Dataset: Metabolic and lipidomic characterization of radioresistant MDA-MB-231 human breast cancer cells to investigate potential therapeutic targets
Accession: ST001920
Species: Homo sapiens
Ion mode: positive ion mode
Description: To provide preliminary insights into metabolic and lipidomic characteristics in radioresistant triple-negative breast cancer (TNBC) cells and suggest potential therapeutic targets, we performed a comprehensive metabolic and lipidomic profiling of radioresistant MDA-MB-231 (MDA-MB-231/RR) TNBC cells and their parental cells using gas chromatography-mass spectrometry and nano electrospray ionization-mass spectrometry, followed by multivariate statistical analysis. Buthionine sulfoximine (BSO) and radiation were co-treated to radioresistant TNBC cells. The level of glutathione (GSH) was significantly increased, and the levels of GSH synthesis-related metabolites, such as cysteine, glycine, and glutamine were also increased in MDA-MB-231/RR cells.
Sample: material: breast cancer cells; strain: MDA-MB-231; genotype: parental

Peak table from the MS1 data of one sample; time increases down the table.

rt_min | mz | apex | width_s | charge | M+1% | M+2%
0.35 | 1034.0 | 1.8e4 | 11 | - | - | -
0.35 | 640.3 | 1.7e4 | 7 | - | - | -
0.35 | 537.1 | 1.7e4 | 8 | - | - | -
0.35 | 677.1 | 1.6e4 | 5 | - | - | -
0.35 | 522.7 | 1.6e4 | 4 | - | - | -
0.35 | 1034.2 | 1.5e4 | 4 | - | - | -
0.35 | 598.7 | 1.5e4 | 3 | - | - | -
0.35 | 905.8 | 1.5e4 | 3 | - | - | -
0.35 | 778.2 | 1.4e4 | 5 | - | - | -
0.35 | 784.3 | 2.4e4 | 3 | - | - | -
0.35 | 783.4 | 2.0e4 | 7 | - | - | -
0.35 | 796.7 | 2.0e4 | 15 | - | - | -
0.35 | 614.3 | 1.8e4 | 4 | - | - | -
0.35 | 616.8 | 1.8e4 | 2 | - | - | -
0.35 | 1058.5 | 1.5e4 | 2 | - | - | -
0.36 | 768.6 | 2.6e4 | 4 | - | - | -
0.36 | 776.8 | 2.0e4 | 16 | - | - | -
0.36 | 852.1 | 1.8e4 | 1 | - | - | -
0.36 | 626.3 | 1.8e4 | 11 | - | - | -
0.36 | 627.8 | 1.8e4 | 4 | - | - | -
0.36 | 1086.3 | 1.7e4 | 1 | 1 | 66 | -
0.36 | 1016.5 | 1.7e4 | 1 | - | - | -
0.36 | 744.5 | 1.5e4 | 2 | - | - | -
0.36 | 504.5 | 2.1e4 | 2 | - | - | -
0.36 | 1053.3 | 1.8e4 | 2 | - | - | -
0.36 | 747.7 | 1.7e4 | 1 | - | - | -
0.36 | 826.2 | 1.6e4 | 5 | - | - | -
0.36 | 1015.3 | 1.5e4 | 4 | - | - | -
0.36 | 563.1 | 2.9e4 | 11 | - | - | -
0.36 | 799.9 | 2.8e4 | 4 | - | - | -
0.36 | 785.3 | 2.4e4 | 6 | - | - | -
0.36 | 508.8 | 2.2e4 | 3 | - | - | -
0.36 | 821.5 | 2.0e4 | 4 | - | - | -
0.36 | 532.5 | 1.9e4 | 1 | - | - | -
0.36 | 1033.0 | 1.7e4 | 2 | - | - | -
0.36 | 1057.4 | 1.6e4 | 1 | - | - | -
0.36 | 719.2 | 1.5e4 | 2 | - | - | -
0.36 | 1028.8 | 1.5e4 | 3 | - | - | -
0.36 | 594.5 | 2.3e4 | 2 | - | - | -
0.36 | 795.5 | 2.0e4 | 6 | - | - | -
0.36 | 984.9 | 1.9e4 | 2 | - | - | -
0.36 | 624.8 | 1.8e4 | 2 | - | - | -
0.36 | 810.9 | 1.6e4 | 2 | - | - | -
0.36 | 632.9 | 2.0e4 | 5 | - | - | -
0.36 | 791.2 | 1.9e4 | 12 | - | - | -
0.36 | 986.4 | 1.7e4 | 4 | - | - | -
0.36 | 1053.8 | 1.7e4 | 1 | - | - | -
0.36 | 1072.2 | 1.6e4 | 4 | - | - | -
0.36 | 598.5 | 1.5e4 | 9 | - | - | -
0.36 | 960.0 | 1.5e4 | 5 | - | - | -
0.37 | 817.8 | 2.9e4 | 6 | - | - | -
0.37 | 734.7 | 2.8e4 | 2 | - | - | -
0.37 | 794.6 | 2.4e4 | 5 | - | - | -
0.37 | 625.2 | 2.4e4 | 13 | - | - | -
0.37 | 896.6 | 1.7e4 | 9 | - | - | -
0.37 | 833.6 | 1.6e4 | 2 | - | - | -
0.37 | 616.9 | 1.6e4 | 7 | - | - | -
0.37 | 755.6 | 1.5e4 | 1 | - | - | -
0.37 | 897.3 | 1.5e4 | 1 | - | - | -
0.37 | 1071.9 | 1.5e4 | 2 | - | - | -
0.37 | 722.5 | 1.5e4 | 4 | - | - | -
0.37 | 627.0 | 2.7e4 | 10 | - | - | -
0.37 | 821.0 | 2.5e4 | 6 | - | - | -
0.37 | 720.1 | 2.4e4 | 3 | - | - | -
0.37 | 808.5 | 2.3e4 | 10 | - | - | -
0.37 | 834.8 | 2.2e4 | 4 | - | - | -
0.37 | 814.7 | 2.1e4 | 11 | - | - | -
0.37 | 789.9 | 2.1e4 | 7 | - | - | -
0.37 | 805.8 | 1.9e4 | 2 | - | - | -
0.37 | 1035.4 | 1.9e4 | 3 | - | - | -
0.37 | 704.3 | 1.8e4 | 7 | - | - | -
0.37 | 826.0 | 1.7e4 | 4 | - | - | -
0.37 | 781.6 | 1.7e4 | 1 | - | - | -
0.37 | 1098.6 | 1.6e4 | 1 | - | - | -
0.37 | 617.2 | 1.5e4 | 4 | - | - | -
0.37 | 707.6 | 1.5e4 | 9 | - | - | -
0.37 | 718.5 | 2.4e4 | 4 | - | - | -
0.37 | 835.6 | 2.1e4 | 2 | - | - | -
0.37 | 985.9 | 1.9e4 | 7 | - | - | -
0.37 | 719.5 | 1.9e4 | 9 | - | - | -
0.37 | 744.6 | 1.8e4 | 7 | - | - | -
0.37 | 668.2 | 1.7e4 | 3 | - | - | -
0.37 | 622.8 | 1.7e4 | 2 | - | - | -
0.37 | 827.3 | 1.5e4 | 9 | - | - | -
0.37 | 1013.7 | 2.6e4 | 1 | - | - | -
0.37 | 759.6 | 2.4e4 | 4 | - | - | -
0.37 | 798.5 | 2.1e4 | 6 | - | - | -
0.37 | 835.0 | 2.1e4 | 11 | 1 | 81 | -
0.37 | 632.6 | 2.0e4 | 2 | - | - | -
0.37 | 616.0 | 1.7e4 | 8 | - | - | -
0.37 | 843.5 | 1.6e4 | 3 | - | - | -
0.37 | 631.1 | 1.6e4 | 9 | - | - | -
0.38 | 833.1 | 2.3e4 | 8 | - | - | -
0.38 | 816.3 | 2.1e4 | 2 | - | - | -
0.38 | 641.1 | 2.1e4 | 5 | - | - | -
0.38 | 721.4 | 2.0e4 | 4 | - | - | -
0.38 | 607.5 | 1.9e4 | 6 | - | - | -
0.38 | 576.2 | 1.9e4 | 4 | - | - | -
0.38 | 1016.5 | 1.7e4 | 2 | - | - | -
0.38 | 823.7 | 1.5e4 | 2 | - | - | -
0.38 | 1071.6 | 1.5e4 | 2 | - | - | -
0.38 | 1036.2 | 3.1e4 | 2 | - | - | -
0.38 | 763.1 | 1.8e4 | 4 | - | - | -
0.38 | 831.5 | 1.7e4 | 3 | - | - | -
0.38 | 1072.9 | 1.5e4 | 2 | - | - | -
0.38 | 774.6 | 2.8e4 | 6 | - | - | -
0.38 | 706.5 | 2.2e4 | 5 | - | - | -
0.38 | 1036.0 | 2.1e4 | 8 | 1 | 86 | -
0.38 | 733.9 | 1.7e4 | 1 | - | - | -
0.38 | 685.2 | 1.7e4 | 5 | - | - | -
0.38 | 776.1 | 1.6e4 | 8 | - | - | -
0.38 | 579.5 | 1.6e4 | 2 | - | - | -
0.38 | 1039.2 | 1.5e4 | 5 | 1 | 96 | -
0.38 | 1130.0 | 1.5e4 | 1 | - | - | -
0.38 | 592.2 | 2.0e4 | 4 | - | - | -
0.38 | 809.6 | 1.8e4 | 7 | - | - | -
0.38 | 975.4 | 1.6e4 | 1 | - | - | -
0.38 | 671.0 | 1.6e4 | 4 | - | - | -
0.38 | 815.3 | 2.4e4 | 14 | - | - | -
0.39 | 746.9 | 2.7e4 | 2 | - | - | -
0.39 | 823.1 | 2.1e4 | 3 | - | - | -
0.39 | 1037.6 | 2.0e4 | 3 | - | - | -
0.39 | 896.8 | 1.9e4 | 2 | - | - | -
0.39 | 835.5 | 1.8e4 | 9 | 1 | 74 | -
0.39 | 590.7 | 1.7e4 | 3 | - | - | -
0.39 | 579.9 | 1.6e4 | 2 | - | - | -
0.39 | 684.0 | 1.6e4 | 5 | - | - | -
0.39 | 537.4 | 1.5e4 | 2 | - | - | -
0.39 | 592.8 | 3.0e4 | 4 | - | - | -
0.39 | 896.1 | 2.1e4 | 3 | - | - | -
0.39 | 796.9 | 2.0e4 | 4 | - | - | -
0.39 | 794.4 | 2.0e4 | 3 | - | - | -
0.39 | 1168.5 | 2.0e4 | 4 | 1 | 68 | -
0.39 | 985.2 | 1.9e4 | 5 | - | - | -
0.39 | 480.6 | 1.8e4 | 3 | - | - | -
0.39 | 613.4 | 1.6e4 | 2 | - | - | -
0.39 | 1041.5 | 1.6e4 | 8 | - | - | -
0.39 | 590.9 | 1.6e4 | 3 | - | - | -
0.39 | 533.2 | 1.5e4 | 2 | - | - | -
0.39 | 593.0 | 2.7e4 | 14 | - | - | -
0.39 | 759.2 | 2.6e4 | 4 | - | - | -
0.39 | 759.9 | 2.5e4 | 1 | - | - | -
0.39 | 790.4 | 2.3e4 | 2 | 1 | 53 | -
0.39 | 823.2 | 2.0e4 | 9 | - | - | -
0.39 | 624.5 | 2.0e4 | 3 | - | - | -
0.39 | 806.6 | 1.9e4 | 4 | - | - | -
0.39 | 825.0 | 1.9e4 | 4 | - | - | -
0.39 | 813.5 | 1.7e4 | 8 | - | - | -
0.39 | 608.5 | 3.0e4 | 8 | - | - | -
0.39 | 816.8 | 2.9e4 | 8 | - | - | -
0.39 | 835.0 | 2.6e4 | 2 | 1 | 82 | -
0.39 | 798.7 | 2.2e4 | 3 | - | - | -
0.39 | 790.1 | 2.0e4 | 4 | 1 | 62 | -
0.39 | 756.5 | 1.9e4 | 8 | - | - | -
0.39 | 822.5 | 1.7e4 | 5 | - | - | -
0.39 | 1070.1 | 1.6e4 | 3 | 1 | 87 | -
0.39 | 707.8 | 1.5e4 | 2 | - | - | -
0.39 | 811.6 | 1.5e4 | 3 | - | - | -
0.39 | 984.4 | 1.5e4 | 1 | - | - | -
0.39 | 1073.6 | 1.4e4 | 1 | - | - | -
0.39 | 594.2 | 2.6e4 | 6 | - | - | -
0.39 | 585.3 | 2.4e4 | 2 | 1 | 58 | -
0.39 | 832.9 | 2.3e4 | 11 | 1 | 76 | -
0.39 | 623.0 | 1.7e4 | 8 | - | - | -
0.39 | 986.7 | 1.6e4 | 3 | - | - | -
0.39 | 643.0 | 1.6e4 | 5 | 1 | 58 | -
0.40 | 789.4 | 2.6e4 | 4 | - | - | -
0.40 | 783.6 | 2.6e4 | 2 | - | - | -
0.40 | 624.9 | 2.3e4 | 13 | - | - | -
0.40 | 812.5 | 2.0e4 | 4 | - | - | -
0.40 | 704.7 | 1.6e4 | 3 | 1 | 65 | -
0.40 | 987.1 | 1.5e4 | 2 | - | - | -
0.40 | 632.0 | 1.5e4 | 1 | - | - | -
0.40 | 578.7 | 2.9e4 | 7 | - | - | -
0.40 | 746.6 | 2.9e4 | 2 | 1 | 73 | -
0.40 | 578.4 | 2.6e4 | 4 | - | - | -
0.40 | 744.3 | 1.7e4 | 3 | 1 | 76 | -
0.40 | 596.7 | 1.5e4 | 6 | - | - | -
0.40 | 824.3 | 1.4e4 | 3 | - | - | -
0.40 | 833.5 | 2.2e4 | 5 | - | - | -
0.40 | 1035.2 | 1.7e4 | 4 | - | - | -
0.40 | 770.5 | 1.6e4 | 9 | - | - | -
0.40 | 809.0 | 1.5e4 | 1 | - | - | -
0.40 | 686.0 | 1.5e4 | 7 | - | - | -
0.40 | 578.2 | 2.7e4 | 5 | - | - | -
0.40 | 1033.3 | 2.2e4 | 1 | - | - | -
0.40 | 632.9 | 2.1e4 | 7 | - | - | -
0.40 | 607.2 | 2.0e4 | 12 | - | - | -
0.40 | 648.2 | 1.5e4 | 1 | - | - | -
0.40 | 590.3 | 1.5e4 | 4 | - | - | -
0.40 | 609.6 | 2.9e4 | 6 | - | - | -
0.40 | 985.4 | 2.4e4 | 3 | 1 | 76 | -
0.40 | 626.0 | 2.1e4 | 4 | - | - | -
0.40 | 596.0 | 1.9e4 | 8 | - | - | -
0.40 | 590.7 | 1.9e4 | 6 | - | - | -
0.40 | 792.5 | 1.8e4 | 13 | - | - | -
0.40 | 1073.1 | 1.8e4 | 1 | - | - | -
0.40 | 772.7 | 1.7e4 | 5 | - | - | -
0.40 | 1037.9 | 1.7e4 | 6 | 1 | 74 | -
0.40 | 777.3 | 1.5e4 | 7 | - | - | -
0.40 | 798.3 | 1.5e4 | 2 | - | - | -
0.40 | 1028.0 | 1.5e4 | 2 | 1 | 81 | -
0.40 | 633.2 | 1.4e4 | 2 | - | - | -
0.41 | 746.6 | 3.0e4 | 6 | - | - | -
0.41 | 615.0 | 2.6e4 | 4 | - | - | -
0.41 | 785.0 | 2.5e4 | 7 | - | - | -
0.41 | 814.7 | 2.3e4 | 16 | - | - | -
0.41 | 748.5 | 2.1e4 | 8 | - | - | -
0.41 | 616.3 | 1.8e4 | 7 | - | - | -
0.41 | 625.7 | 1.7e4 | 2 | - | - | -
0.41 | 613.9 | 1.6e4 | 2 | - | - | -
0.41 | 564.5 | 1.6e4 | 14 | - | - | -
0.41 | 632.0 | 1.6e4 | 3 | - | - | -
0.41 | 1042.6 | 1.5e4 | 9 | - | - | -
0.41 | 608.9 | 2.9e4 | 15 | - | - | -
0.41 | 1034.5 | 1.9e4 | 9 | - | - | -
0.41 | 615.0 | 1.9e4 | 6 | - | - | -
0.41 | 799.0 | 2.4e4 | 9 | - | - | -
0.41 | 1015.5 | 2.1e4 | 2 | - | - | -
0.41 | 759.8 | 2.5e4 | 3 | - | - | -
0.41 | 623.2 | 2.0e4 | 10 | - | - | -
0.41 | 735.7 | 1.7e4 | 10 | - | - | -
0.41 | 598.7 | 1.7e4 | 12 | - | - | -
0.41 | 730.6 | 1.5e4 | 5 | - | - | -
0.41 | 733.6 | 2.9e4 | 1 | - | - | -
0.41 | 824.0 | 1.8e4 | 7 | - | - | -
0.41 | 718.2 | 1.7e4 | 3 | - | - | -
0.41 | 1073.9 | 1.6e4 | 2 | - | - | -
0.41 | 1034.1 | 1.5e4 | 3 | - | - | -
0.41 | 744.8 | 1.5e4 | 1 | - | - | -
0.42 | 799.4 | 2.3e4 | 1 | - | - | -
0.42 | 627.2 | 1.7e4 | 2 | - | - | -
0.42 | 719.4 | 1.7e4 | 3 | - | - | -
0.42 | 774.3 | 1.5e4 | 6 | - | - | -
0.42 | 702.3 | 1.5e4 | 2 | - | - | -
0.42 | 835.3 | 1.5e4 | 1 | - | - | -
0.42 | 612.7 | 2.6e4 | 7 | - | - | -
0.42 | 782.7 | 2.5e4 | 5 | - | - | -
0.42 | 504.5 | 1.6e4 | 6 | - | - | -
0.42 | 685.1 | 1.5e4 | 6 | - | - | -
0.42 | 797.7 | 1.5e4 | 9 | - | - | -
0.42 | 822.8 | 3.0e4 | 4 | - | - | -
0.42 | 532.4 | 2.1e4 | 3 | - | - | -
0.42 | 805.4 | 2.1e4 | 5 | - | - | -
0.42 | 895.8 | 1.9e4 | 15 | - | - | -
0.42 | 747.4 | 1.7e4 | 4 | - | - | -
0.42 | 1008.5 | 1.8e4 | 1 | - | - | -
0.42 | 790.9 | 1.8e4 | 3 | - | - | -
0.42 | 791.4 | 1.5e4 | 7 | - | - | -
0.42 | 642.3 | 1.9e4 | 2 | - | - | -
0.42 | 829.1 | 1.7e4 | 2 | - | - | -
0.43 | 579.6 | 2.1e4 | 6 | 1 | 61 | -
0.43 | 626.8 | 2.0e4 | 4 | - | - | -
0.43 | 811.7 | 1.7e4 | 5 | - | - | -
0.43 | 690.3 | 1.4e4 | 4 | - | - | -
0.43 | 718.5 | 2.5e4 | 8 | - | - | -
0.43 | 687.2 | 1.9e4 | 10 | - | - | -
0.43 | 794.6 | 1.8e4 | 5 | - | - | -
0.43 | 628.6 | 1.8e4 | 3 | - | - | -
0.43 | 796.2 | 1.8e4 | 4 | - | - | -
0.43 | 686.1 | 1.6e4 | 6 | - | - | -
0.43 | 780.6 | 1.5e4 | 8 | - | - | -
0.43 | 785.9 | 2.8e4 | 1 | - | - | -
0.43 | 1168.3 | 1.8e4 | 3 | - | - | -
0.43 | 1033.1 | 1.7e4 | 3 | - | - | -
0.43 | 579.1 | 1.9e4 | 3 | - | - | -
0.43 | 895.2 | 1.7e4 | 8 | - | - | -
0.43 | 707.3 | 1.5e4 | 3 | - | - | -
0.43 | 758.2 | 2.6e4 | 2 | - | - | -
0.43 | 508.7 | 2.4e4 | 4 | - | - | -
0.43 | 792.6 | 1.7e4 | 6 | - | - | -
0.43 | 793.3 | 1.6e4 | 7 | - | - | -
0.44 | 607.7 | 2.2e4 | 9 | - | - | -
0.44 | 596.0 | 1.8e4 | 7 | - | - | -
0.44 | 822.0 | 1.7e4 | 6 | - | - | -
0.44 | 816.0 | 2.3e4 | 7 | - | - | -
0.44 | 762.9 | 2.1e4 | 2 | - | - | -
0.44 | 848.7 | 1.8e4 | 3 | - | - | -
0.44 | 1037.5 | 1.7e4 | 4 | - | - | -
0.44 | 624.4 | 1.6e4 | 1 | - | - | -
0.44 | 1037.2 | 1.5e4 | 7 | - | - | -
0.44 | 1008.9 | 2.1e4 | 3 | - | - | -
0.44 | 750.3 | 1.8e4 | 6 | - | - | -
0.44 | 830.8 | 1.8e4 | 5 | - | - | -
0.44 | 896.7 | 1.5e4 | 3 | - | - | -
0.45 | 835.3 | 1.5e4 | 2 | - | - | -
0.45 | 640.5 | 1.5e4 | 8 | - | - | -
0.45 | 831.1 | 1.4e4 | 2 | - | - | -
0.45 | 809.6 | 2.1e4 | 6 | - | - | -
0.45 | 590.9 | 1.9e4 | 8 | - | - | -
0.45 | 1043.2 | 1.6e4 | 6 | - | - | -
0.45 | 1128.9 | 1.5e4 | 2 | - | - | -
0.45 | 734.1 | 2.0e4 | 8 | - | - | -
0.45 | 810.7 | 1.8e4 | 2 | - | - | -
0.45 | 1035.7 | 1.7e4 | 4 | - | - | -
0.45 | 773.0 | 1.7e4 | 10 | - | - | -
0.45 | 780.8 | 1.6e4 | 1 | 1 | 62 | -
0.45 | 806.6 | 1.6e4 | 4 | - | - | -
0.45 | 1033.5 | 1.5e4 | 4 | - | - | -
0.45 | 522.7 | 1.4e4 | 10 | - | - | -
0.45 | 612.3 | 2.3e4 | 4 | - | - | -
0.45 | 985.4 | 1.9e4 | 7 | - | - | -
0.45 | 810.3 | 1.6e4 | 2 | - | - | -
0.46 | 816.7 | 2.7e4 | 8 | - | - | -
0.46 | 576.3 | 2.4e4 | 3 | - | - | -
0.46 | 718.5 | 2.3e4 | 6 | - | - | -
0.46 | 612.9 | 2.2e4 | 7 | - | - | -
0.46 | 627.0 | 2.0e4 | 7 | - | - | -
0.46 | 627.2 | 2.0e4 | 2 | - | - | -
0.46 | 794.6 | 1.9e4 | 4 | - | - | -
0.46 | 704.5 | 1.7e4 | 6 | - | - | -
0.46 | 703.4 | 1.7e4 | 10 | - | - | -
0.46 | 480.6 | 1.6e4 | 8 | - | - | -
0.46 | 1169.5 | 1.5e4 | 3 | - | - | -
0.46 | 639.8 | 1.4e4 | 4 | - | - | -
0.46 | 690.5 | 1.7e4 | 2 | - | - | -
0.46 | 986.2 | 1.8e4 | 6 | - | - | -
0.46 | 763.4 | 1.6e4 | 4 | - | - | -
0.46 | 684.8 | 1.5e4 | 1 | - | - | -
0.46 | 768.5 | 2.5e4 | 3 | - | - | -
0.46 | 805.0 | 2.5e4 | 1 | - | - | -
0.46 | 843.3 | 1.8e4 | 4 | 1 | 60 | -
0.46 | 684.2 | 1.7e4 | 2 | - | - | -
0.46 | 676.8 | 1.5e4 | 3 | - | - | -
0.46 | 746.7 | 2.6e4 | 1 | - | - | -
0.46 | 562.6 | 1.6e4 | 3 | - | - | -
0.47 | 785.0 | 2.1e4 | 2 | - | - | -
0.47 | 585.1 | 2.1e4 | 4 | 1 | 55 | -
0.47 | 721.0 | 2.0e4 | 5 | - | - | -
0.47 | 774.3 | 1.7e4 | 2 | - | - | -
0.47 | 782.7 | 2.3e4 | 1 | - | - | -
0.47 | 630.9 | 1.9e4 | 5 | - | - | -
0.47 | 831.3 | 1.6e4 | 2 | - | - | -
0.47 | 1041.0 | 1.6e4 | 3 | - | - | -
0.47 | 623.2 | 1.5e4 | 4 | - | - | -
0.47 | 759.7 | 2.4e4 | 2 | - | - | -
0.47 | 532.1 | 2.1e4 | 4 | - | - | -
0.47 | 812.5 | 1.6e4 | 7 | - | - | -
0.47 | 744.5 | 1.6e4 | 3 | - | - | -
0.47 | 721.5 | 2.1e4 | 2 | - | - | -
0.47 | 1168.3 | 1.9e4 | 3 | - | - | -
0.47 | 607.3 | 1.5e4 | 3 | - | - | -
0.47 | 832.3 | 1.9e4 | 11 | - | - | -
0.47 | 813.4 | 1.6e4 | 5 | - | - | -
0.48 | 609.2 | 2.5e4 | 1 | - | - | -
0.48 | 577.9 | 2.1e4 | 7 | - | - | -
0.48 | 630.5 | 1.7e4 | 7 | - | - | -
0.48 | 610.3 | 2.8e4 | 3 | - | - | -
0.48 | 810.6 | 2.2e4 | 8 | 1 | 77 | -
0.48 | 748.6 | 2.1e4 | 8 | - | - | -
0.48 | 798.2 | 1.9e4 | 4 | - | - | -
0.48 | 769.4 | 1.8e4 | 5 | 1 | 66 | -
0.48 | 758.1 | 1.9e4 | 2 | - | - | -
0.48 | 684.2 | 1.9e4 | 5 | - | - | -
0.48 | 895.0 | 1.8e4 | 3 | - | - | -
0.48 | 813.0 | 1.5e4 | 16 | - | - | -
0.48 | 614.9 | 2.1e4 | 5 | - | - | -
0.48 | 1014.0 | 1.9e4 | 1 | - | - | -
0.48 | 703.5 | 1.8e4 | 9 | - | - | -
0.48 | 825.1 | 1.8e4 | 8 | 1 | 69 | -
0.48 | 817.9 | 2.8e4 | 3 | - | - | -
0.48 | 776.3 | 1.7e4 | 9 | - | - | -
0.48 | 1037.5 | 1.6e4 | 7 | - | - | -
0.48 | 688.8 | 1.6e4 | 1 | - | - | -
0.48 | 1042.0 | 1.5e4 | 6 | - | - | -
0.49 | 733.6 | 2.8e4 | 3 | - | - | -
0.49 | 816.8 | 2.5e4 | 4 | - | - | -
0.49 | 641.1 | 1.8e4 | 11 | - | - | -
0.49 | 624.5 | 1.7e4 | 3 | - | - | -
0.49 | 822.2 | 1.7e4 | 4 | - | - | -
0.49 | 776.8 | 1.9e4 | 5 | - | - | -
0.49 | 744.6 | 1.9e4 | 3 | - | - | -
0.49 | 595.4 | 1.8e4 | 2 | - | - | -
0.49 | 504.6 | 1.6e4 | 4 | - | - | -
0.49 | 642.0 | 1.5e4 | 3 | - | - | -
0.49 | 835.6 | 1.5e4 | 5 | - | - | -
0.49 | 807.2 | 1.5e4 | 8 | - | - | -
0.49 | 1009.5 | 3.0e4 | 2 | - | - | -
0.49 | 563.2 | 2.7e4 | 4 | - | - | -
0.49 | 797.0 | 2.2e4 | 5 | - | - | -
0.49 | 706.5 | 2.1e4 | 4 | - | - | -
0.49 | 829.1 | 1.7e4 | 2 | - | - | -
0.49 | 599.0 | 1.6e4 | 5 | - | - | -
0.49 | 580.8 | 1.5e4 | 4 | - | - | -
0.49 | 754.5 | 1.5e4 | 4 | - | - | -
0.49 | 985.5 | 2.2e4 | 6 | - | - | -
0.49 | 822.9 | 2.0e4 | 5 | - | - | -
0.49 | 816.0 | 1.9e4 | 3 | - | - | -
0.49 | 766.4 | 1.9e4 | 7 | - | - | -
0.49 | 537.2 | 1.6e4 | 5 | - | - | -
0.49 | 1071.0 | 2.4e4 | 3 | - | - | -
0.49 | 823.3 | 2.1e4 | 7 | - | - | -
0.49 | 896.6 | 1.8e4 | 2 | 1 | 55 | -
0.49 | 1034.2 | 1.6e4 | 7 | - | - | -
0.49 | 757.7 | 1.6e4 | 3 | - | - | -
0.50 | 797.5 | 1.9e4 | 4 | - | - | -
0.50 | 607.0 | 1.9e4 | 5 | - | - | -
0.50 | 564.1 | 1.6e4 | 4 | - | - | -
0.50 | 811.0 | 1.5e4 | 5 | - | - | -
0.50 | 719.5 | 1.9e4 | 6 | - | - | -
